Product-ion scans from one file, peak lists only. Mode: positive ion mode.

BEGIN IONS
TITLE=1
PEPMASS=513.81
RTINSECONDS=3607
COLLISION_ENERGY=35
279.19 16
453.94 14
468.74 61
493.24 11
495.58 14
498.57 28
499.18 100
501.94 10
504.18 11
504.96 10
END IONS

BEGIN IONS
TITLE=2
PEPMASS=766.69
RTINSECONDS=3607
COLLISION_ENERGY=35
467.15 25
475.31 41
485.27 40
672.41 24
675.47 42
680.88 25
748.42 100
749.15 25
754.28 23
757.11 57
END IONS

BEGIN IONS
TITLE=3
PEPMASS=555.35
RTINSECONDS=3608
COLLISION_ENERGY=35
227.19 21
406.61 41
407.41 23
411.64 40
412.55 51
420.64 100
421.45 36
484.70 35
539.47 19
543.12 77
END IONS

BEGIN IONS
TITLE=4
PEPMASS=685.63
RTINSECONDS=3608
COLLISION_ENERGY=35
609.56 44
640.59 43
641.90 47
667.62 100
668.40 39
669.33 55
670.14 43
671.87 37
673.04 72
676.38 80
END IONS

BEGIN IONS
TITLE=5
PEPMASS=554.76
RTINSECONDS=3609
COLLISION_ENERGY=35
227.11 23
406.24 54
411.28 36
411.93 43
420.24 100
420.94 13
475.58 26
484.36 30
542.40 57
544.96 23
END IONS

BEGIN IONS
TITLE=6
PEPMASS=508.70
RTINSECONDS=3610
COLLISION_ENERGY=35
448.68 58
463.58 54
466.31 41
489.32 33
490.28 58
491.21 74
496.34 49
499.27 100
500.06 70
508.58 35
END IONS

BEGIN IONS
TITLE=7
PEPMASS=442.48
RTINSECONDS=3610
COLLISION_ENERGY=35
288.16 76
385.74 40
400.80 32
415.81 24
424.06 59
425.21 28
429.93 33
430.60 37
433.05 100
434.06 31
END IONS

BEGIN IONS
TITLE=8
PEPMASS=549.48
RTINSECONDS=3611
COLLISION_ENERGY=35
405.93 27
483.54 25
505.11 29
507.10 26
509.12 29
531.12 70
532.21 26
537.07 43
540.08 100
540.92 34
END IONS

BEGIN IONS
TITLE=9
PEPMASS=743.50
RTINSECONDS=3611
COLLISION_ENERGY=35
680.71 26
699.92 32
723.89 34
725.33 100
726.48 30
727.60 26
729.34 27
730.37 26
731.58 48
733.90 67
END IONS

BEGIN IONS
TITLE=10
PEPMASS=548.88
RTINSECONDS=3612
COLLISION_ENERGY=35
362.30 79
475.38 34
504.36 35
530.19 68
531.24 100
532.70 34
535.12 33
536.93 50
538.07 35
539.68 65
END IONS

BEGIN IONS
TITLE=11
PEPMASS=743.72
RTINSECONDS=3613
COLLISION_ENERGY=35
657.63 52
681.84 49
724.90 86
725.63 82
726.84 98
727.73 58
729.19 53
731.03 83
732.02 66
734.23 100
END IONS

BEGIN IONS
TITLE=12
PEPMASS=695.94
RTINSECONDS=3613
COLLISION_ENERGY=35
623.22 13
635.76 12
653.51 11
676.70 12
677.66 15
678.43 12
680.34 26
681.97 20
684.27 11
686.29 100
END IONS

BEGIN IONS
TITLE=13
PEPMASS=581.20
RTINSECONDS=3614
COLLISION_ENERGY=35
504.51 41
516.87 29
536.82 31
538.10 28
562.56 30
564.63 46
566.10 100
568.86 67
570.81 32
571.85 43
END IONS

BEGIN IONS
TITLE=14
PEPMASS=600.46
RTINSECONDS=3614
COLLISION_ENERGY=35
555.67 74
557.37 53
581.02 40
582.50 72
583.39 43
584.30 44
585.07 63
588.19 46
590.05 59
591.05 100
END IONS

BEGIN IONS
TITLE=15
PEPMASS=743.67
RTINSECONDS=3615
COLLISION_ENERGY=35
672.71 56
679.92 56
698.84 38
726.41 42
727.47 57
728.24 100
729.86 60
731.19 61
733.15 43
734.21 79
END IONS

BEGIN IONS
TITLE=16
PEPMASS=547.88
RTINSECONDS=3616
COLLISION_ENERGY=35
362.34 76
475.49 46
529.34 100
530.35 76
531.57 36
532.80 58
536.33 76
537.36 47
538.37 100
539.37 36
END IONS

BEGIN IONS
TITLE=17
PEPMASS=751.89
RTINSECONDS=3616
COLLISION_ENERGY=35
642.43 28
673.41 26
675.98 27
677.39 21
707.26 57
733.75 90
735.79 46
736.64 21
739.50 42
742.60 100
END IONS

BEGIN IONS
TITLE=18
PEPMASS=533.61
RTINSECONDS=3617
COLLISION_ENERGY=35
490.05 26
515.00 26
515.92 34
517.03 31
518.22 100
520.87 30
521.83 42
522.74 29
523.77 40
524.66 31
END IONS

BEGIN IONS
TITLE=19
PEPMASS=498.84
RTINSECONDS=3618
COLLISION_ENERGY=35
425.01 14
454.25 35
455.10 21
478.91 15
480.13 34
481.22 61
482.24 14
486.09 30
489.61 100
498.80 22
END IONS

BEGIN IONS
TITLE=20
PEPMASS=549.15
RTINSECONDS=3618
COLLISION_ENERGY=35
362.49 42
420.02 43
475.45 64
504.79 46
508.57 52
530.58 61
531.43 60
532.64 52
536.76 70
540.07 100
END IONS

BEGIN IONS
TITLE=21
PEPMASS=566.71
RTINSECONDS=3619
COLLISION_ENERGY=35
422.87 20
492.81 21
507.55 19
508.76 28
548.59 38
550.54 29
554.43 100
555.38 42
556.30 42
557.35 37
END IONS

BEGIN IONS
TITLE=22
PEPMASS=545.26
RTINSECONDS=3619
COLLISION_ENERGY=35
420.33 29
484.64 37
501.50 53
527.47 80
528.40 42
530.25 42
533.17 58
533.95 26
535.29 28
536.15 100
END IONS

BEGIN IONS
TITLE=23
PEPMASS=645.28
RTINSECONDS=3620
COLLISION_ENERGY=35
571.12 65
602.74 94
604.01 78
626.91 77
627.57 68
628.54 86
632.87 100
633.52 84
635.63 100
636.44 64
END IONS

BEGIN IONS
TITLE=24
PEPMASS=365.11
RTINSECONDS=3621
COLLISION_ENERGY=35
319.94 45
320.96 77
321.71 61
338.92 39
346.38 34
347.25 38
350.50 33
355.97 100
359.83 38
365.03 54
END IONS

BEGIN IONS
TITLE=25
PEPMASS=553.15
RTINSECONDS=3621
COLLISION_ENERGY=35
478.42 72
480.05 73
489.74 58
534.28 78
535.15 77
536.18 81
540.80 100
542.66 52
543.76 72
544.49 91
END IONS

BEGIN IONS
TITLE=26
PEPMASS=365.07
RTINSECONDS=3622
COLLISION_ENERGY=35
320.15 32
320.81 68
321.95 85
338.09 33
346.35 56
347.26 36
353.05 35
355.80 62
359.32 43
364.70 100
END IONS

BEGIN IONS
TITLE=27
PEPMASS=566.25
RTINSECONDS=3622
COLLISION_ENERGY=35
501.86 34
548.37 62
549.53 41
550.24 34
551.06 56
553.51 72
554.15 53
554.84 43
555.81 71
556.91 100
END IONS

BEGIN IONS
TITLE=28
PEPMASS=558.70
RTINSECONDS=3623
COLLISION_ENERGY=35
500.66 55
513.70 65
514.96 74
540.47 87
541.32 84
542.61 89
543.53 91
546.44 96
549.04 100
549.96 80
END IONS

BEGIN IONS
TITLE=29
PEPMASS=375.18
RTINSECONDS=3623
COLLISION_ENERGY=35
318.95 39
330.75 100
331.82 64
351.76 38
357.12 84
363.48 37
365.70 48
369.74 33
372.84 32
374.97 88
END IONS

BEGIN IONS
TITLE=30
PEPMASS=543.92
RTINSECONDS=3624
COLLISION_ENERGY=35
420.35 42
475.50 100
476.54 45
484.82 94
499.14 79
500.10 60
525.46 50
526.34 44
531.55 54
535.19 48
END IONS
